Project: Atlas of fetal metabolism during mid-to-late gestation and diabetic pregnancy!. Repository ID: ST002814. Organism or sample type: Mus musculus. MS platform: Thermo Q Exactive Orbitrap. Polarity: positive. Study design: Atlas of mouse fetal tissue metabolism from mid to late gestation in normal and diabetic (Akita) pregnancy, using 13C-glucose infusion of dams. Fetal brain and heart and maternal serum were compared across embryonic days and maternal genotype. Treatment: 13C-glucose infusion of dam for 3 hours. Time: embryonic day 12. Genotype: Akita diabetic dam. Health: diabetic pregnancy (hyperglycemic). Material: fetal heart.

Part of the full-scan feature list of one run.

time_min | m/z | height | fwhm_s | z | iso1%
4.58 | 106.0866 | 3.1e4 | 63 | - | -
4.58 | 208.1337 | 2.8e4 | 28 | - | -
4.58 | 121.0576 | 2.4e4 | 19 | - | -
4.58 | 204.3560 | 2.0e4 | 25 | - | -
4.58 | 432.1791 | 1.2e4 | 22 | - | -
4.58 | 279.1012 | 1.1e4 | 13 | - | -
4.63 | 204.1310 | 1.6e5 | 28 | - | -
4.63 | 342.3111 | 1.5e5 | 19 | 1 | 23
4.63 | 132.0837 | 1.2e5 | 38 | - | -
4.63 | 132.1432 | 1.1e5 | 25 | - | -
4.63 | 204.1994 | 1.1e5 | 19 | - | -
4.63 | 205.1211 | 7.7e4 | 35 | - | -
4.63 | 413.3736 | 7.6e4 | 22 | - | -
4.63 | 85.0283 | 7.4e4 | 35 | - | -
4.63 | 102.0666 | 4.3e4 | 28 | - | -
4.63 | 204.1386 | 4.1e4 | 31 | - | -
4.63 | 122.0692 | 3.5e4 | 19 | - | -
4.63 | 132.0894 | 3.3e4 | 22 | - | -
4.63 | 152.0706 | 2.7e4 | 57 | - | -
4.63 | 168.0404 | 2.5e4 | 28 | - | -
4.63 | 768.3983 | 2.1e4 | 28 | - | -
4.63 | 319.1399 | 1.9e4 | 25 | - | -
4.63 | 174.0549 | 1.4e4 | 22 | - | -
4.68 | 132.1072 | 1.6e5 | 44 | - | -
4.68 | 241.0793 | 1.1e5 | 35 | - | -
4.68 | 168.0767 | 9.8e4 | 31 | - | -
4.68 | 514.3121 | 4.7e4 | 31 | - | -
4.68 | 186.1601 | 3.0e4 | 19 | - | -
4.68 | 257.0533 | 2.6e4 | 22 | - | -
4.74 | 204.0913 | 2.6e5 | 35 | - | -
4.74 | 204.1130 | 2.2e5 | 32 | - | -
4.74 | 130.0500 | 1.9e5 | 51 | 1 | 10
4.74 | 186.1125 | 1.2e5 | 35 | 1 | 13
4.74 | 204.1359 | 7.5e4 | 35 | - | -
4.74 | 112.0872 | 7.1e4 | 352 | - | -
4.74 | 350.1915 | 6.4e4 | 22 | - | -
4.74 | 204.0432 | 5.6e4 | 35 | - | -
4.74 | 198.0872 | 5.4e4 | 35 | - | -
4.74 | 145.0495 | 4.4e4 | 35 | - | -
4.74 | 210.0793 | 3.6e4 | 44 | - | -
4.74 | 253.1290 | 2.6e4 | 44 | - | -
4.74 | 277.1755 | 2.5e4 | 19 | - | -
4.74 | 329.0047 | 2.5e4 | 196 | - | -
4.74 | 197.9809 | 2.4e4 | 19 | - | -
4.74 | 288.1227 | 2.3e4 | 22 | - | -
4.74 | 203.8904 | 2.3e4 | 25 | - | -
4.74 | 387.0859 | 2.2e4 | 19 | - | -
4.74 | 289.1179 | 1.8e4 | 38 | - | -
4.74 | 263.1963 | 1.7e4 | 16 | - | -
4.74 | 263.1234 | 1.6e4 | 44 | - | -
4.74 | 88.0583 | 1.5e4 | 22 | - | -
4.79 | 118.1201 | 2.6e5 | 16 | - | -
4.79 | 112.0509 | 2.5e5 | 60 | 1 | 8
4.79 | 676.2087 | 2.3e5 | 35 | 1 | 46
4.79 | 204.1533 | 2.2e5 | 31 | 1 | 13
4.79 | 194.1023 | 2.1e5 | 51 | 1 | 8
4.79 | 132.0968 | 1.7e5 | 41 | - | -
4.79 | 146.0811 | 1.6e5 | 32 | - | -
4.79 | 132.0609 | 1.6e5 | 28 | - | -
4.79 | 370.2334 | 1.2e5 | 41 | 1 | 24
4.79 | 132.1417 | 1.1e5 | 16 | - | -
4.79 | 204.0461 | 1.1e5 | 28 | - | -
4.79 | 118.0755 | 1.0e5 | 32 | - | -
4.79 | 222.1074 | 8.8e4 | 29 | - | -
4.79 | 204.1428 | 7.2e4 | 32 | - | -
4.79 | 132.1124 | 6.6e4 | 19 | - | -
4.79 | 204.1001 | 5.6e4 | 28 | - | -
4.79 | 132.0919 | 5.3e4 | 38 | - | -
4.79 | 204.1073 | 4.8e4 | 32 | - | -
4.79 | 793.2285 | 4.5e4 | 28 | 1 | 57
4.79 | 132.0938 | 4.2e4 | 38 | - | -
4.79 | 107.9671 | 3.9e4 | 32 | - | -
4.79 | 233.1130 | 2.9e4 | 38 | - | -
4.79 | 259.1035 | 2.5e4 | 35 | - | -
4.79 | 202.1187 | 2.3e4 | 32 | - | -
4.79 | 138.0760 | 2.1e4 | 38 | - | -
4.79 | 165.0868 | 2.1e4 | 32 | - | -
4.79 | 74.0971 | 1.8e4 | 70 | - | -
4.79 | 322.1607 | 1.8e4 | 25 | - | -
4.79 | 278.2112 | 1.8e4 | 123 | - | -
4.84 | 118.0921 | 2.6e5 | 29 | 1 | 9
4.84 | 118.0953 | 2.2e5 | 19 | - | -
4.84 | 118.0778 | 1.9e5 | 26 | - | -
4.84 | 118.0796 | 1.5e5 | 22 | - | -
4.84 | 118.1038 | 1.4e5 | 29 | - | -
4.84 | 747.2709 | 1.3e5 | 38 | 1 | 46
4.84 | 118.0685 | 1.3e5 | 29 | - | -
4.84 | 209.0687 | 7.3e4 | 79 | - | -
4.84 | 190.0822 | 6.7e4 | 19 | - | -
4.84 | 319.0542 | 5.1e4 | 32 | - | -
4.84 | 119.1033 | 4.2e4 | 16 | - | -
4.84 | 128.0708 | 4.1e4 | 41 | - | -
4.84 | 212.0650 | 3.9e4 | 16 | - | -
4.84 | 127.0729 | 3.7e4 | 26 | - | -
4.84 | 132.0807 | 3.6e4 | 38 | - | -
4.84 | 204.0811 | 3.0e4 | 41 | - | -
4.84 | 248.1926 | 2.8e4 | 35 | - | -
4.84 | 334.0927 | 2.6e4 | 32 | - | -
4.84 | 248.1358 | 2.6e4 | 26 | - | -
4.84 | 198.1237 | 2.0e4 | 96 | - | -
4.84 | 530.1419 | 1.9e4 | 22 | - | -
4.84 | 300.2011 | 1.9e4 | 32 | - | -
4.84 | 111.0444 | 1.7e4 | 25 | - | -
4.89 | 132.0859 | 1.7e5 | 19 | - | -
4.89 | 291.0697 | 4.7e4 | 32 | - | -
4.89 | 164.0566 | 2.9e4 | 19 | - | -
4.89 | 413.1410 | 2.1e4 | 25 | - | -
4.89 | 320.1815 | 2.1e4 | 19 | - | -
4.89 | 283.1491 | 2.0e4 | 29 | - | -
4.89 | 446.1670 | 1.9e4 | 57 | - | -
4.89 | 251.0543 | 1.7e4 | 148 | - | -
4.89 | 80.0251 | 1.5e4 | 41 | - | -
4.95 | 280.1388 | 1.8e5 | 32 | 1 | 25
4.95 | 118.0517 | 1.4e5 | 35 | - | -
4.95 | 312.1107 | 1.0e5 | 35 | 1 | 25
4.95 | 132.1197 | 9.5e4 | 22 | - | -
4.95 | 269.0877 | 9.5e4 | 35 | 1 | 19
4.95 | 204.1571 | 8.8e4 | 19 | - | -
4.95 | 117.9839 | 8.0e4 | 22 | - | -
4.95 | 235.1649 | 6.6e4 | 22 | - | -
4.95 | 141.0658 | 4.9e4 | 29 | - | -
4.95 | 119.0931 | 4.6e4 | 32 | - | -
4.95 | 262.1283 | 4.5e4 | 35 | - | -
4.95 | 172.0403 | 4.3e4 | 19 | - | -
4.95 | 216.0864 | 4.1e4 | 22 | - | -
4.95 | 150.0712 | 3.8e4 | 19 | - | -
4.95 | 184.0639 | 3.0e4 | 29 | - | -
4.95 | 416.0274 | 2.9e4 | 47 | - | -
4.95 | 363.1414 | 2.7e4 | 26 | - | -
4.95 | 434.0382 | 2.6e4 | 51 | - | -
4.95 | 228.0356 | 2.3e4 | 16 | - | -
4.95 | 174.1488 | 2.2e4 | 57 | - | -
4.95 | 220.1542 | 2.1e4 | 32 | - | -
4.95 | 228.2320 | 2.1e4 | 38 | - | -
4.95 | 242.0828 | 2.1e4 | 29 | - | -
4.95 | 176.1394 | 1.9e4 | 26 | - | -
5.00 | 361.1457 | 2.4e5 | 32 | - | -
5.00 | 104.0532 | 1.8e5 | 26 | - | -
5.00 | 265.0850 | 6.9e4 | 32 | - | -
5.00 | 286.1589 | 6.6e4 | 29 | - | -
5.00 | 154.0721 | 5.8e4 | 29 | - | -
5.00 | 491.2527 | 5.1e4 | 25 | - | -
5.00 | 414.1301 | 4.6e4 | 29 | - | -
5.00 | 388.1896 | 3.7e4 | 22 | - | -
5.00 | 194.0223 | 3.3e4 | 19 | - | -
5.00 | 101.0714 | 2.8e4 | 183 | - | -
5.00 | 248.1625 | 2.5e4 | 26 | - | -
5.00 | 250.1285 | 2.1e4 | 29 | - | -
5.00 | 235.1285 | 1.9e4 | 26 | - | -
5.00 | 159.0764 | 1.8e4 | 45 | - | -
5.00 | 141.1134 | 1.7e4 | 117 | - | -
5.00 | 178.0355 | 1.6e4 | 29 | - | -
5.00 | 91.2874 | 1.2e4 | 28 | - | -
5.05 | 118.1216 | 2.4e5 | 26 | - | -
5.05 | 392.1481 | 1.4e5 | 38 | 1 | 18
5.05 | 765.2272 | 1.1e5 | 26 | 1 | 45
5.05 | 151.0578 | 1.0e5 | 26 | - | -
5.05 | 118.0935 | 9.6e4 | 32 | - | -
5.05 | 150.0519 | 9.1e4 | 22 | - | -
5.05 | 116.1074 | 8.9e4 | 32 | - | -
5.05 | 150.1083 | 5.6e4 | 19 | - | -
5.05 | 151.0553 | 4.9e4 | 29 | - | -
5.05 | 134.1008 | 4.1e4 | 22 | - | -
5.05 | 102.0554 | 4.0e4 | 48 | - | -
5.05 | 211.0689 | 3.9e4 | 22 | - | -
5.05 | 150.0829 | 3.3e4 | 22 | - | -
5.05 | 328.2050 | 3.2e4 | 22 | - | -
5.05 | 140.0454 | 2.9e4 | 26 | - | -
5.05 | 248.1068 | 2.8e4 | 19 | - | -
5.05 | 151.1117 | 2.1e4 | 35 | - | -
5.05 | 284.0985 | 1.8e4 | 29 | - | -
5.11 | 243.0529 | 1.7e5 | 19 | - | -
5.11 | 187.1077 | 1.1e5 | 32 | - | -
5.11 | 150.0530 | 9.1e4 | 29 | - | -
5.11 | 150.0768 | 8.1e4 | 32 | - | -
5.11 | 118.1052 | 8.1e4 | 32 | - | -
5.11 | 140.0342 | 5.4e4 | 45 | - | -
5.11 | 118.0658 | 4.3e4 | 26 | - | -
5.11 | 205.0648 | 3.8e4 | 26 | - | -
5.11 | 150.0331 | 2.7e4 | 22 | - | -
5.11 | 98.0969 | 2.6e4 | 16 | - | -
5.11 | 186.1237 | 2.4e4 | 193 | - | -
5.11 | 307.0435 | 2.4e4 | 19 | - | -
5.11 | 473.1775 | 2.4e4 | 19 | - | -
5.11 | 212.1187 | 2.0e4 | 19 | - | -
5.11 | 274.1758 | 1.9e4 | 112 | - | -
5.11 | 302.1207 | 1.8e4 | 22 | - | -
5.11 | 95.0609 | 1.7e4 | 47 | - | -
5.11 | 191.1027 | 1.6e4 | 22 | - | -
5.11 | 827.2633 | 1.5e4 | 38 | - | -
5.16 | 409.1866 | 1.6e5 | 19 | 1 | 20
5.16 | 146.0600 | 1.3e5 | 22 | - | -
5.16 | 136.0426 | 1.1e5 | 22 | - | -
5.16 | 212.0840 | 1.0e5 | 202 | - | -
5.16 | 176.1281 | 9.6e4 | 35 | - | -
5.16 | 223.1287 | 8.3e4 | 35 | - | -
5.16 | 144.0807 | 6.7e4 | 26 | - | -
5.16 | 820.2664 | 6.6e4 | 19 | 1 | 44
5.16 | 159.0916 | 5.6e4 | 26 | - | -
5.16 | 134.1338 | 4.3e4 | 16 | - | -
5.16 | 249.0608 | 4.2e4 | 13 | - | -
5.16 | 375.2020 | 3.6e4 | 19 | - | -
5.16 | 362.1490 | 3.6e4 | 23 | - | -
5.16 | 319.1149 | 3.4e4 | 32 | - | -
5.16 | 205.1071 | 3.4e4 | 16 | - | -
5.16 | 186.0761 | 3.0e4 | 44 | - | -
5.16 | 172.0604 | 2.8e4 | 29 | - | -
5.16 | 248.1127 | 2.8e4 | 63 | - | -
5.16 | 184.0606 | 2.5e4 | 67 | - | -
5.16 | 170.0423 | 2.5e4 | 16 | - | -
5.16 | 212.0766 | 2.4e4 | 67 | - | -
5.16 | 206.0953 | 2.3e4 | 60 | - | -
5.16 | 231.1161 | 1.4e4 | 67 | - | -
5.21 | 416.1846 | 2.6e5 | 26 | 1 | 20
5.21 | 141.0294 | 1.4e5 | 32 | - | -
5.21 | 212.1265 | 1.3e5 | 44 | - | -
5.21 | 119.0163 | 1.3e5 | 22 | - | -
5.21 | 162.1124 | 9.5e4 | 32 | - | -
5.21 | 218.1022 | 5.1e4 | 38 | - | -
5.21 | 212.0805 | 4.5e4 | 160 | - | -
5.21 | 227.0636 | 3.9e4 | 19 | - | -
5.21 | 308.1599 | 3.5e4 | 16 | - | -
5.21 | 170.0601 | 3.3e4 | 26 | - | -
5.21 | 763.2301 | 3.0e4 | 16 | - | -
5.21 | 212.0673 | 2.1e4 | 19 | - | -
5.21 | 124.0970 | 1.7e4 | 44 | - | -
5.21 | 215.1389 | 1.7e4 | 16 | - | -
5.27 | 201.0868 | 2.4e5 | 29 | 1 | 12
5.27 | 213.1232 | 1.6e5 | 79 | 1 | 15
5.27 | 217.1182 | 7.2e4 | 35 | - | -
5.27 | 120.0657 | 6.0e4 | 121 | - | -
5.27 | 106.0502 | 4.6e4 | 26 | - | -
5.27 | 173.1285 | 4.2e4 | 29 | - | -
5.27 | 251.1233 | 3.1e4 | 22 | - | -
5.27 | 367.1499 | 2.8e4 | 19 | - | -
5.27 | 199.0634 | 2.3e4 | 19 | - | -
5.27 | 205.0194 | 1.6e4 | 16 | - | -
5.27 | 616.0727 | 1.6e4 | 41 | - | -
5.32 | 332.1465 | 2.6e5 | 16 | 1 | 16
5.32 | 132.0656 | 2.0e5 | 26 | - | -
5.32 | 114.0553 | 1.9e5 | 26 | - | -
5.32 | 205.0820 | 1.3e5 | 29 | - | -
5.32 | 245.0159 | 1.0e5 | 44 | - | -
5.32 | 301.0111 | 7.6e4 | 41 | - | -
5.32 | 512.0991 | 5.5e4 | 32 | - | -
5.32 | 147.0763 | 4.3e4 | 48 | - | -
5.32 | 428.0803 | 4.1e4 | 13 | - | -
5.32 | 217.0680 | 3.8e4 | 22 | - | -
5.32 | 275.1023 | 2.8e4 | 29 | - | -
5.32 | 238.1282 | 2.5e4 | 41 | - | -
5.32 | 339.0586 | 2.1e4 | 16 | - | -
5.32 | 167.0904 | 2.1e4 | 44 | - | -
5.38 | 838.2032 | 2.1e5 | 32 | 1 | 49
5.38 | 261.1443 | 1.5e5 | 25 | - | -
5.38 | 226.0742 | 7.4e4 | 28 | - | -
5.38 | 336.0872 | 7.0e4 | 13 | - | -
5.38 | 327.0077 | 6.4e4 | 44 | - | -
5.38 | 450.0960 | 5.5e4 | 28 | - | -
5.38 | 184.0717 | 4.2e4 | 25 | - | -
5.38 | 483.1191 | 4.0e4 | 13 | - | -
5.38 | 310.1493 | 3.1e4 | 22 | - | -
5.38 | 287.0153 | 3.1e4 | 19 | - | -
5.38 | 244.1178 | 3.0e4 | 92 | - | -
5.38 | 390.1326 | 3.0e4 | 29 | - | -
5.38 | 249.0303 | 2.3e4 | 28 | - | -
5.38 | 164.0668 | 2.2e4 | 104 | - | -
5.38 | 207.1240 | 2.1e4 | 63 | - | -
5.38 | 197.0589 | 2.0e4 | 32 | - | -
5.38 | 732.5530 | 1.9e4 | 25 | - | -
5.38 | 201.1121 | 1.9e4 | 29 | - | -
5.38 | 278.2112 | 1.9e4 | 48 | - | -
5.38 | 252.1440 | 1.8e4 | 57 | - | -
5.38 | 198.1125 | 1.7e4 | 28 | - | -
5.38 | 300.2013 | 1.6e4 | 22 | - | -
5.38 | 761.5868 | 1.6e4 | 35 | - | -
5.38 | 168.0654 | 1.4e4 | 28 | - | -
5.43 | 157.0608 | 2.7e5 | 25 | 1 | 6
5.43 | 194.0482 | 1.7e5 | 32 | - | -
5.43 | 232.0944 | 1.1e5 | 19 | - | -
5.43 | 501.0562 | 1.1e5 | 25 | - | -
5.43 | 201.0425 | 1.1e5 | 22 | - | -
5.43 | 119.0705 | 1.0e5 | 25 | - | -
5.43 | 409.0827 | 1.0e5 | 19 | 1 | 21
5.43 | 231.0974 | 9.2e4 | 25 | - | -
5.43 | 160.0604 | 8.7e4 | 28 | - | -
5.43 | 201.0446 | 8.3e4 | 22 | - | -
5.43 | 204.0866 | 7.6e4 | 41 | - | -
5.43 | 322.0521 | 6.6e4 | 22 | - | -
5.43 | 443.0531 | 5.7e4 | 13 | - | -
5.43 | 382.0926 | 5.5e4 | 22 | - | -
5.43 | 266.1232 | 5.1e4 | 48 | - | -
5.43 | 244.0750 | 4.8e4 | 22 | - | -
5.43 | 101.0601 | 4.5e4 | 28 | - | -
5.43 | 538.0954 | 4.4e4 | 38 | - | -
5.43 | 82.9893 | 4.3e4 | 22 | - | -
5.43 | 408.0876 | 3.7e4 | 19 | - | -
5.43 | 469.0493 | 3.6e4 | 16 | - | -
5.43 | 320.1101 | 3.6e4 | 19 | - | -
5.43 | 667.0875 | 3.6e4 | 28 | - | -
5.43 | 246.1100 | 3.4e4 | 16 | - | -
5.43 | 455.1802 | 3.2e4 | 28 | - | -
5.43 | 180.0866 | 3.0e4 | 32 | - | -
5.43 | 193.1184 | 2.8e4 | 16 | - | -
5.43 | 260.0696 | 2.5e4 | 19 | - | -
5.43 | 335.1444 | 2.5e4 | 22 | - | -
5.43 | 630.1128 | 2.4e4 | 16 | - | -
5.43 | 172.1696 | 2.1e4 | 22 | - | -
5.43 | 160.9665 | 2.0e4 | 22 | - | -
5.43 | 260.9900 | 2.0e4 | 35 | - | -
5.43 | 515.2035 | 2.0e4 | 19 | - | -
5.43 | 152.0931 | 1.9e4 | 48 | - | -
5.43 | 154.0498 | 1.8e4 | 38 | - | -
5.43 | 188.0376 | 1.8e4 | 19 | - | -
5.43 | 236.1492 | 1.7e4 | 28 | - | -
5.43 | 213.1121 | 1.5e4 | 35 | - | -
5.43 | 180.1594 | 1.5e4 | 32 | - | -
5.43 | 434.3341 | 1.4e4 | 95 | - | -
5.48 | 371.1574 | 2.8e5 | 25 | 1 | 14
5.48 | 279.0293 | 2.6e5 | 25 | - | -
5.48 | 348.1415 | 2.3e5 | 19 | 1 | 10
5.48 | 239.0079 | 2.3e5 | 28 | - | -
5.48 | 645.1062 | 2.1e5 | 22 | 1 | 16
5.48 | 212.0618 | 2.1e5 | 48 | 1 | 7
5.48 | 282.1194 | 1.9e5 | 22 | - | -
5.48 | 445.0607 | 1.6e5 | 35 | 1 | 13
5.48 | 444.1374 | 1.5e5 | 22 | 1 | 22
5.48 | 623.1263 | 1.2e5 | 19 | - | -
5.48 | 212.1056 | 1.2e5 | 44 | - | -
5.48 | 431.0644 | 1.1e5 | 22 | 1 | 17
5.48 | 412.1397 | 9.8e4 | 22 | - | -
5.48 | 295.1287 | 8.6e4 | 25 | 1 | 17
5.48 | 418.1638 | 8.5e4 | 25 | - | -
5.48 | 439.0538 | 8.3e4 | 25 | - | -
5.48 | 631.1102 | 8.2e4 | 19 | 1 | 25
5.48 | 212.1117 | 7.0e4 | 35 | - | -
5.48 | 639.0891 | 5.2e4 | 22 | - | -
5.48 | 130.1591 | 5.1e4 | 28 | - | -
5.48 | 212.0718 | 5.0e4 | 25 | - | -
5.48 | 165.0312 | 4.8e4 | 25 | - | -
5.48 | 406.1816 | 4.6e4 | 35 | - | -
5.48 | 653.0918 | 4.3e4 | 22 | - | -
5.48 | 167.0451 | 4.1e4 | 25 | - | -
5.48 | 661.0791 | 3.8e4 | 22 | - | -
5.48 | 111.0556 | 3.8e4 | 224 | - | -
5.48 | 430.0683 | 3.3e4 | 22 | - | -
5.48 | 642.1528 | 3.2e4 | 22 | - | -
5.48 | 461.0353 | 3.1e4 | 28 | - | -
5.48 | 657.2020 | 3.1e4 | 63 | - | -
5.48 | 487.0602 | 3.0e4 | 13 | - | -
5.48 | 839.1351 | 2.8e4 | 16 | - | -
5.48 | 177.0757 | 2.8e4 | 16 | - | -
5.48 | 359.1840 | 2.7e4 | 32 | - | -
5.48 | 512.1461 | 2.7e4 | 16 | - | -
5.48 | 203.1026 | 2.6e4 | 54 | - | -
5.48 | 168.0688 | 2.6e4 | 73 | - | -
5.48 | 461.1893 | 2.6e4 | 13 | - | -
5.48 | 483.0458 | 2.6e4 | 19 | - | -
5.48 | 277.1990 | 2.6e4 | 196 | - | -
5.48 | 230.1021 | 2.6e4 | 38 | - | -
5.48 | 237.1960 | 2.5e4 | 218 | - | -
5.48 | 587.0193 | 2.0e4 | 16 | - | -
5.48 | 316.9852 | 2.0e4 | 22 | - | -
5.48 | 447.0385 | 2.0e4 | 16 | - | -
5.48 | 420.1253 | 1.9e4 | 16 | - | -
5.48 | 232.1179 | 1.9e4 | 48 | - | -
5.48 | 605.0297 | 1.8e4 | 19 | - | -
5.48 | 182.1023 | 1.7e4 | 29 | - | -
5.48 | 354.2844 | 1.6e4 | 31 | - | -
5.53 | 224.1127 | 1.7e5 | 38 | 1 | 8
5.53 | 518.1761 | 9.8e4 | 19 | - | -
5.53 | 526.1617 | 8.5e4 | 19 | 1 | 31
5.53 | 656.1479 | 7.1e4 | 28 | - | -
5.53 | 308.0908 | 5.9e4 | 28 | - | -
5.53 | 634.1678 | 5.8e4 | 25 | - | -
5.53 | 527.0528 | 5.5e4 | 25 | - | -
5.53 | 257.1491 | 5.5e4 | 215 | - | -
5.53 | 509.0422 | 5.2e4 | 28 | - | -
5.53 | 614.1807 | 4.9e4 | 108 | 1 | 33
5.53 | 116.1437 | 4.5e4 | 19 | - | -
5.53 | 201.0137 | 4.0e4 | 19 | - | -
5.53 | 178.1074 | 3.1e4 | 35 | - | -
5.53 | 814.2257 | 2.6e4 | 22 | - | -
5.53 | 421.1079 | 2.5e4 | 15 | - | -
5.53 | 861.1152 | 2.0e4 | 16 | - | -
5.53 | 810.5983 | 1.6e4 | 44 | - | -
5.53 | 104.0595 | 1.5e4 | 35 | - | -
5.59 | 396.1083 | 2.3e5 | 19 | 1 | 14
5.59 | 212.0845 | 2.0e5 | 47 | - | -
5.59 | 212.1303 | 1.9e5 | 25 | - | -
5.59 | 356.2175 | 1.1e5 | 22 | - | -
5.59 | 422.1046 | 1.1e5 | 19 | - | -
5.59 | 213.0942 | 1.1e5 | 57 | - | -
5.59 | 529.2189 | 1.1e5 | 19 | 1 | 24
5.59 | 222.0970 | 7.3e4 | 35 | - | -
5.59 | 195.0967 | 6.8e4 | 25 | - | -
5.59 | 212.0531 | 6.7e4 | 19 | - | -
5.59 | 212.1086 | 4.0e4 | 41 | - | -
5.59 | 500.0821 | 3.1e4 | 15 | - | -
5.59 | 196.0968 | 2.9e4 | 25 | - | -
5.59 | 645.2092 | 2.8e4 | 28 | - | -
